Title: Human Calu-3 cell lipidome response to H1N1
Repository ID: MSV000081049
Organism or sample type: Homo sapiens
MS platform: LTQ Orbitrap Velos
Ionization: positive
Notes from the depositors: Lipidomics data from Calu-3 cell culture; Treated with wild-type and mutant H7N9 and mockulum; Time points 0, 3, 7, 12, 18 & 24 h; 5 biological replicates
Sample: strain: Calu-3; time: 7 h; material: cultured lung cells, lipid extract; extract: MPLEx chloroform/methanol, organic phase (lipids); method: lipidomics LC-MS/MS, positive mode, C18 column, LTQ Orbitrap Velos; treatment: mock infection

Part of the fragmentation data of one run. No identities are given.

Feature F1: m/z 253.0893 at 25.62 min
99.0466:39 123.1115:44 135.1568:97 137.1167:113 167.1468:43 168.9865:127 169.9868:48 174.9959:115 176.8991:180 178.0986:48 189.2441:36 193.0136:276 195.0423:573 197.1312:195 207.1531:265 210.9749:633 211.8232:66 217.1842:177 225.2062:92 234.1071:66 235.1659:999 236.2164:64

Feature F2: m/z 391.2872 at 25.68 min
113.0981:176 149.0518:297 166.9777:344 189.1772:73 195.2024:81 261.0617:97 265.1739:85 269.2388:76 275.2445:76 279.1906:588 283.1862:74 294.2941:248 316.8165:78 321.3870:185 332.2361:118 335.2933:280 346.9374:103 349.1942:212 355.3429:139 363.3947:119 373.2245:999 374.2406:175

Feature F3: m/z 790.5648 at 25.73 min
184.0922:228 482.3582:94 484.4511:97 524.2734:75 591.5171:129 605.6958:999 617.5221:63 649.5220:87 677.0240:90 688.4656:57 692.7207:172 706.3613:79 707.0330:64 713.0906:69 731.5490:421 734.6958:81 746.5818:102 754.3452:155 768.7303:164 771.9443:56 772.6139:843 773.6704:316

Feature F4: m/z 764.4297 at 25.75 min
285.0928:46 328.0504:129 546.3022:999 547.2985:143 579.5624:28 666.5216:35 708.4746:32 736.4712:292 737.4736:64 746.6089:53

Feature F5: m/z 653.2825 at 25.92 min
99.0264:47 329.0969:171 353.0007:34 385.1595:38 409.0632:165 485.0943:42 541.1572:591 597.2198:999 653.2822:416

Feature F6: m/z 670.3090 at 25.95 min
195.0338:151 311.2989:352 376.4433:168 394.3812:234 413.2547:177 465.4838:156 483.5388:201 570.2241:154 585.1661:237 609.6119:185 611.5297:411 613.3016:426 614.3608:594 615.4462:230 625.8354:365 626.9562:390 627.6966:420 634.1483:185 643.2532:282 652.6040:999 653.3130:503 660.0409:149

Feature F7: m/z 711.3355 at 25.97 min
222.1784:99 379.1858:113 453.1617:120 455.4085:88 483.3126:82 591.7865:186 612.4606:89 613.6160:195 626.2632:135 633.2466:80 651.2078:193 653.0364:999 653.7070:107 655.4648:178 667.3091:161 679.3500:214 681.4581:89 683.7246:174 692.6252:304 693.5157:691 694.2988:179 702.0206:126

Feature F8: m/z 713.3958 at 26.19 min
184.0729:999 191.1429:842 219.1744:74 257.2147:62 318.3899:54 321.1867:105 323.2015:74 342.7654:51 369.1824:557 370.1859:806 371.1879:540 377.2469:129 394.2014:99 447.1673:67 448.1712:222 449.1726:126 466.0505:51 468.4938:47 582.6772:54 647.6304:63 655.3434:130 696.4199:59

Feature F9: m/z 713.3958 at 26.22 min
184.1180:27 321.2420:29 369.2729:35 370.2829:83 371.1528:61 447.2414:32 448.2649:24 457.2727:30 500.1994:44 591.9803:27 628.1716:22 653.4441:89 654.5171:261 655.3867:999 669.4728:33 695.4781:96 696.4838:205

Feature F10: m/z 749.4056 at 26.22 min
97.0760:602 184.0730:999 185.0767:103 186.0781:23

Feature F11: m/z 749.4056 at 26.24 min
183.9651:999 185.1071:99 186.0510:33 369.1746:51 541.5998:52 549.4082:37 563.5149:40 629.4895:39 651.6680:156 653.4070:85 661.2860:49 664.1150:37 689.3962:48 697.9902:37 705.7659:63 706.4598:50 713.3253:103 720.2271:34 730.6771:185 731.6710:181 732.3516:45 739.9684:42

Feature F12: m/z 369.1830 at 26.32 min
147.0435:97 180.9984:298 207.0803:15 281.0012:622 298.8647:23 303.2850:16 309.1723:68 313.2093:51 327.0620:172 333.2967:15 350.2755:14 351.2950:101 352.3853:25 369.1863:999

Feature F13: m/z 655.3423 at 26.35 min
117.0097:62 117.0700:107 181.0258:330 182.0287:131 183.0306:40 223.1116:52 268.1512:52 313.1201:57 354.1903:44 368.2166:41 369.1816:641 370.1855:999 371.1882:953 447.1678:138 448.1714:355 449.1747:382 543.1970:105 559.3468:40 598.2827:55 599.2835:248 623.3128:131 655.3423:713

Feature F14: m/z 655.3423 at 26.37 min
297.2647:29 369.2630:263 370.2092:391 371.1853:300 391.1608:27 399.1838:25 410.4073:23 447.2387:63 448.1982:254 449.2144:183 531.4761:26 535.4348:24 543.2926:66 597.2234:28 598.7316:233 599.4080:999 600.0895:28 600.9343:26 609.2441:27 623.5270:42 637.3906:98 638.3597:72

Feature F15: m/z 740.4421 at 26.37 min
133.0860:57 135.0809:34 146.9816:144 184.0731:518 191.1428:100 192.1459:63 213.1246:629 214.1280:356 304.0884:42 369.1821:529 447.1682:150 522.2624:40 533.2790:41 535.5062:80 548.2721:380 549.2757:999 550.2804:221 557.4252:39 557.4893:54 617.0692:32 653.3425:33 681.4857:121

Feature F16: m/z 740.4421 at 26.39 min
184.0760:52 369.2734:49 484.3251:38 522.4417:50 531.3541:28 533.5127:35 548.2889:273 549.2911:559 550.3301:209 557.6460:33 597.1819:28 642.6002:32 653.3390:488 680.4337:102 681.6024:448 682.4611:65 683.4126:37 696.4258:48 721.6235:50 722.5570:118 723.5410:109 740.4415:999

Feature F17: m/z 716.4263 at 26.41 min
165.0576:52 184.0528:44 189.1381:37 191.1614:47 207.0484:496 285.1178:90 410.2472:999 466.3819:45 508.3134:73 509.1473:529 510.1404:939 511.1401:392 548.2090:583 603.6522:63 604.4100:145 631.4854:41 656.4565:80 657.4454:228 659.4464:35 660.4200:461 697.9736:122 698.8557:60

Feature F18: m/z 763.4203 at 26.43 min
98.1149:30 111.0917:353 184.0731:999 185.0768:229 186.0778:136 219.1749:73 255.8829:33 274.1660:32 325.1617:45 492.4861:35 546.2509:65 653.4703:35 665.4565:267 675.3166:168 715.2354:50

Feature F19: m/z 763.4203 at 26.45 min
184.0655:324 185.0376:84 186.1453:64 328.1153:95 546.2962:328 577.8259:77 578.6459:999 653.3508:90 665.4646:510 666.4851:62 678.3489:99 690.2614:64 703.4088:136 704.6569:83 705.6112:61 721.2068:73 731.4192:85 736.6755:132 744.8760:82 745.5999:354 746.5388:99 748.4310:60

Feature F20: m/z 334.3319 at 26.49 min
137.1701:114 151.1692:108 152.0844:33 156.1995:69 169.2053:37 194.1504:38 198.2456:112 213.9185:60 222.1123:74 238.2874:55 248.8762:81 250.2378:131 252.0750:58 271.0947:47 275.2762:39 276.3383:124 288.3012:165 290.1645:114 292.2697:137 316.3587:199 317.2603:999 334.3282:807

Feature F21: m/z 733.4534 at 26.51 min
183.9748:999 184.9341:115 434.3208:56 475.9780:50 547.4236:70 548.4498:58 577.1660:49 604.3556:95 648.2063:159 651.0645:55 670.5459:53 672.9010:46 675.4512:76 677.6033:58 688.5551:47 689.3927:57 697.2384:82 700.7804:121 701.5486:130 714.8008:89 715.5507:340 716.4762:172

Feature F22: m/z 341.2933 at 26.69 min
123.0874:68 137.0453:110 193.2268:128 199.1877:75 203.1325:94 209.0484:86 211.0791:152 231.2128:65 238.1732:74 249.2415:91 267.2370:329 269.2032:102 281.2112:428 283.2431:124 285.2072:237 298.2630:76 299.1711:197 305.0945:70 309.2045:100 323.1765:999 324.2640:336 325.1051:97

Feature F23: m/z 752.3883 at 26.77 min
184.0728:85 191.1429:34 213.1245:121 506.1889:36 532.2020:51 562.2505:313 563.2543:44 654.4972:40 696.3233:38 720.3952:72 722.3401:999 737.3597:38 752.3862:558

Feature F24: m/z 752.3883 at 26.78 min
184.0555:89 546.3033:92 562.2881:895 640.3861:68 652.5568:99 653.5197:290 654.5204:231 667.3032:176 692.2076:60 693.4570:321 694.5540:101 695.7065:86 696.3402:323 708.2635:121 709.4106:135 720.4473:400 722.3657:999 724.6438:190 733.6565:133 734.8383:306 735.6857:157 737.3901:635

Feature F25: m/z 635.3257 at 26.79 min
159.0804:75 163.1117:705 184.0732:59 193.0409:60 213.1632:49 215.1426:228 219.1741:999 223.0513:221 241.1945:129 243.1739:52 271.2052:385 279.1144:381 297.1234:72 305.0342:63 335.1768:164 361.0961:333 411.0746:83 417.1573:47 467.1375:821 523.2006:921 579.2624:314 635.3199:175

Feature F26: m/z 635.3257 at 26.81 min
219.1522:77 241.1272:79 271.2119:53 417.2549:23 467.1999:33 523.3147:239 579.2961:999

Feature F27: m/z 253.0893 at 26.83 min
113.1053:28 137.1225:38 141.1300:42 147.1255:25 151.1685:34 163.1539:35 165.1693:38 169.1464:39 175.0514:149 177.1010:226 183.0905:25 193.0273:538 195.0475:860 197.1107:49 207.2268:136 209.1801:40 210.9885:851 212.0606:47 217.1276:163 225.1219:45 235.2151:999 236.2639:94

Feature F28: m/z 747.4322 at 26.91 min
184.0086:999 185.0382:50 506.2417:38 547.4132:59 562.3628:34 687.0020:26 711.4436:20 728.6747:41 729.5424:67 730.3612:37

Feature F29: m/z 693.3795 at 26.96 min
148.9432:22 168.0694:21 184.0731:999 185.0768:122 211.0936:31 288.1813:24 296.0020:24 333.9664:26 337.1490:24 437.6896:21 449.7049:25 505.3413:59 514.7125:23 633.3131:105 685.5161:24

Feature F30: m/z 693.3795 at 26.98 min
184.0842:999 184.9892:128 391.0949:128 423.8566:135 435.4797:176 437.0508:132 505.3961:911 517.3497:136 519.4485:310 529.7078:147 603.2484:143 607.9716:596 608.6217:218 630.3948:134 631.4484:159 633.3939:522 647.5708:139 649.2430:250 656.5015:166 674.5225:396 675.4796:778 676.4433:203

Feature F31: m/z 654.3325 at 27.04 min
311.2973:229 413.1563:22 431.2333:25 443.5283:27 532.3517:20 569.1851:130 591.0095:23 594.0601:26 598.2812:38 609.8378:30 611.0142:31 626.7866:41 635.4429:25 636.3950:104 637.5480:999 645.5729:40

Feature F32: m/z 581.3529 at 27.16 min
98.9244:29 115.1283:22 128.9526:42 147.1160:44 169.0779:27 183.7946:31 184.0728:195 185.0760:40 219.7937:25 229.1900:24 233.8540:25 239.0479:55 332.9709:26 337.0229:408 365.2976:40 393.0859:588 394.0872:57 469.1163:239 498.0857:28 525.1790:999 526.1833:80

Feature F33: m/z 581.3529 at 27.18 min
184.0293:49 407.2401:26 443.6961:26 469.2959:31 480.3219:24 520.6906:36 521.3942:63 522.1951:42 523.4287:40 524.2916:51 525.2979:999 526.2144:162 537.1638:44 539.1738:24 545.3512:45 546.4263:27 558.5406:22 559.4034:22 562.7530:73 563.5067:164 564.3093:89 573.0147:61

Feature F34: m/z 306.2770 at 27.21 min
91.8967:63 95.8708:64 132.9798:75 177.1266:72 192.1499:71 211.1442:63 220.0955:83 222.9761:347 227.1335:55 227.9244:148 262.8764:67 264.9866:386 265.9399:266 280.3183:61 306.2766:999

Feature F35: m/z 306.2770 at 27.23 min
164.1514:96 176.1125:221 197.9773:97 218.1664:97 244.1019:153 245.2392:108 246.1937:227 246.9204:289 249.1986:114 250.1937:331 260.2534:488 261.1595:149 262.8968:133 264.3232:145 265.0629:554 270.1001:166 276.3407:204 277.0779:233 278.9583:177 288.2602:999 289.1354:933 292.1344:205

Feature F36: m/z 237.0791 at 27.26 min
116.9681:482 134.9786:51 152.9892:12 195.0359:583 223.0633:27 237.0793:999

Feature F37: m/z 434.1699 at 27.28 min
98.9841:999 208.9527:66 210.9498:185 212.9469:57 237.0789:128 238.0795:151

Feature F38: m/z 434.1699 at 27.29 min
208.9354:23 210.9162:117 212.9768:39 237.1074:64 238.0959:77 320.9399:363 322.8895:999 324.0340:28 324.9501:320 375.2141:22 386.1318:565 399.3422:20 417.3575:182 418.2405:186

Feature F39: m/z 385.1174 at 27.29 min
149.0447:121 163.0604:999 167.0551:32 181.0709:287 237.0790:52 281.0506:171 297.0460:38 299.0613:210 324.3257:171 385.1163:26

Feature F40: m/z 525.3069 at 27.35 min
117.0538:89 118.1451:77 193.1194:64 194.0851:57 195.0446:44 221.1438:50 222.1734:69 223.1732:30 310.2461:65 311.2737:41 325.2857:107 326.2009:344 327.2049:277 401.4195:98 402.2385:511 403.2256:999 446.2512:23 447.3540:32 465.3326:32 469.2098:141 507.4081:157 508.3855:75

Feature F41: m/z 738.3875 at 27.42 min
229.0410:43 532.2439:201 548.2661:999 680.5210:34 681.4459:48 682.3923:314 694.5538:25 695.3607:68 696.4362:35 719.5304:51 720.5570:74

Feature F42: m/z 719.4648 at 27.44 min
135.0803:170 136.0833:59 149.0960:65 150.0997:41 163.1477:46 164.1524:39 184.0729:999 185.0761:112 191.1426:721 192.1460:540 193.1490:98 213.1240:48 474.2041:30 530.2614:122 663.3264:58 664.3336:106 676.3364:53 704.3631:38

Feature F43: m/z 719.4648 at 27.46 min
184.0067:95 191.1094:32 530.3800:34 533.2910:41 534.1976:38 590.4200:22 633.8718:22 645.6061:44 646.3771:211 663.3324:91 664.3966:156 676.3423:24 677.4287:28 700.4396:28 701.4232:99 702.4050:999 704.3795:40

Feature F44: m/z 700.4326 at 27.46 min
104.1070:157 149.0441:29 184.0728:999 191.1422:114 192.1453:59 213.7594:31 221.0850:35 380.9545:28 407.9148:29 450.8948:31 466.0692:31 510.5041:37

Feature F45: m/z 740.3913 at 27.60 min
97.0843:17 124.8440:20 138.0389:21 147.1568:16 148.8327:17 170.0368:15 184.0732:136 189.8264:16 224.9144:16 229.0984:54 372.0237:20 416.4564:16 461.7786:17 527.7742:18 541.4495:17 548.2472:56 549.2538:99 550.2525:80 556.7333:18 678.9276:19 681.4800:24 740.3901:999

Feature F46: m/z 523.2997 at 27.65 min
117.0245:109 193.0559:87 221.0685:121 247.0820:21 297.1659:26 309.1498:91 325.1804:492 401.2138:999 445.3527:27 505.2259:52

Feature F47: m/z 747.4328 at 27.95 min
184.0375:999 185.0921:63 547.4811:34 649.5790:42 684.4506:20 687.3499:35 719.8696:22 728.8699:77 729.7031:87 730.5088:68 738.7610:22

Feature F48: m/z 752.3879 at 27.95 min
184.0730:29 191.1428:15 213.1246:37 245.1144:32 340.1261:13 530.2617:107 546.2568:26 548.2723:15 562.2513:427 563.2556:10 652.3010:14 654.4997:10 694.3464:18 695.3165:36 708.3612:43 709.3662:97 752.3869:999

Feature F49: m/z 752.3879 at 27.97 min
477.3977:58 530.3158:855 544.2524:22 546.3112:110 548.3561:29 559.3322:24 562.2873:999 563.2998:36 653.6328:93 667.5311:22 694.5253:69 695.3860:135 696.3905:85 708.3866:491 709.3884:350 723.4409:24 724.4564:26 733.4338:27 734.5507:47 735.5204:43 737.3811:52

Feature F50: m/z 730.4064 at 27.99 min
184.0630:103 207.0994:57 266.1385:136 383.3097:52 392.4424:54 440.2572:46 468.2692:53 496.4158:352 522.2466:78 524.3138:373 540.3558:212 618.2944:52 670.3525:109 671.4830:72 674.4254:999 684.3853:78 698.6006:50 702.4780:619 711.7158:96 712.5459:233 713.5460:156 722.1055:46

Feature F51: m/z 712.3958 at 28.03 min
184.1413:28 191.1392:61 203.1209:32 325.2386:79 400.3243:30 480.4020:43 508.2294:53 520.2502:28 522.3505:121 600.2692:179 614.5082:25 626.6085:27 628.4656:29 652.1095:28 653.4093:90 654.4980:53 656.4498:332 684.4617:999 685.5059:44 693.8988:33 694.6294:114 695.4623:34

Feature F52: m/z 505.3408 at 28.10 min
329.3054:52 365.0753:65 379.2852:59 405.3506:146 411.4095:69 412.3110:53 417.4034:59 431.2384:71 437.2408:58 445.2440:341 446.0650:100 447.2943:189 447.9873:60 459.3862:77 460.9898:76 462.1753:69 463.7234:65 476.2442:57 487.4411:790 488.3805:724 489.1231:382 496.8232:999

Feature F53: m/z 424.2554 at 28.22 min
150.1076:24 185.9041:24 230.2130:74 266.2792:33 279.3267:29 295.1591:25 303.1911:26 325.2842:30 336.1479:29 338.8589:29 364.2057:120 365.2764:54 367.0677:26 368.4341:43 380.2581:47 381.1143:30 389.1803:54 392.3985:71 406.1686:513 407.3230:999 408.4158:27 415.6931:97

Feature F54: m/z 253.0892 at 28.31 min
97.0487:28 129.1371:27 147.1063:25 150.9925:77 155.1595:58 165.1301:32 169.0017:72 171.1731:32 174.9473:176 176.9796:132 191.0793:30 192.9655:425 194.9893:876 196.2077:42 197.1358:116 207.1545:126 209.1154:33 210.9838:802 212.0070:54 225.1049:46 235.1287:999 235.9454:29

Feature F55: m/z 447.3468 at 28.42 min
99.1377:90 141.1367:510 167.0581:38 181.0893:63 278.1577:35 289.0719:999 307.1939:309 319.1399:49 335.0256:107 343.1676:43 373.3788:89 383.1213:40 387.1785:166 387.9532:39 389.0601:177 391.2114:96 402.3501:64 403.1428:36 411.2720:92 429.2162:467 430.3302:189 431.1192:429

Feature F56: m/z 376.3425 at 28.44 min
133.9275:89 151.0822:378 152.0407:151 161.9813:95 164.1132:126 220.9394:89 244.0284:289 271.2809:224 290.8674:139 294.3633:96 302.1937:94 309.3615:132 314.3103:145 316.0550:201 318.0643:169 332.0536:88 334.4148:162 340.3927:239 341.1398:176 358.2374:999 359.1592:806 360.9479:132

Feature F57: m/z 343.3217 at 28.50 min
95.1026:193 97.0649:295 111.1405:348 125.1123:356 139.1831:244 165.0838:175 181.2010:267 216.9433:225 231.1803:286 240.2099:348 243.0611:310 259.1358:163 269.3281:494 283.1011:377 284.1475:166 285.1958:177 286.3033:176 287.3062:360 302.0660:231 312.9975:156 325.1625:999 325.9416:238

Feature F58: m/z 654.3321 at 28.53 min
206.0616:85 323.2711:129 325.0388:81 493.0632:105 513.3879:95 536.3589:120 549.2901:129 550.4803:157 551.1946:115 569.2279:269 587.3217:162 591.0661:98 592.3463:103 594.3242:226 598.3672:296 599.3003:110 610.2145:95 618.4884:116 619.4630:126 636.6120:999 637.4270:873 645.1006:229

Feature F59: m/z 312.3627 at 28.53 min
253.8904:13 312.3621:999

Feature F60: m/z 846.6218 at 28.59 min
183.9494:123 464.4383:44 554.0602:47 639.7179:78 649.4851:51 661.6630:694 679.7064:60 704.7074:64 722.6772:65 726.7313:55 748.6992:69 759.5599:123 761.6095:46 786.6949:128 787.6019:157 803.5330:139 810.9152:63 814.5751:55 816.9396:93 827.9845:43 828.7057:999 829.7285:81

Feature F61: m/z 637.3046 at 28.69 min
184.0730:20 337.0233:77 393.0856:182 469.1173:48 525.1792:432 581.2418:999 637.3038:155

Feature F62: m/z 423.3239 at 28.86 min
193.0292:62 223.1610:73 264.9919:48 273.0492:51 297.1414:53 309.2859:65 312.0732:61 324.1060:51 333.2137:55 347.0618:49 363.2272:138 364.0529:53 365.1650:84 367.2281:242 377.3470:46 378.1775:61 379.1158:53 381.8338:75 387.3098:177 405.2622:999 406.2999:418 414.7633:266

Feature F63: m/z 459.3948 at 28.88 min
265.0530:56 267.2465:63 269.1587:97 287.1826:59 319.1336:92 321.3253:118 339.1788:57 347.2671:101 357.2725:74 371.3385:78 374.1349:90 389.6786:82 397.4798:78 399.2707:326 400.0558:69 401.1904:162 403.2325:999 415.0769:150 417.3785:85 423.3461:115 441.2873:727 442.3109:248
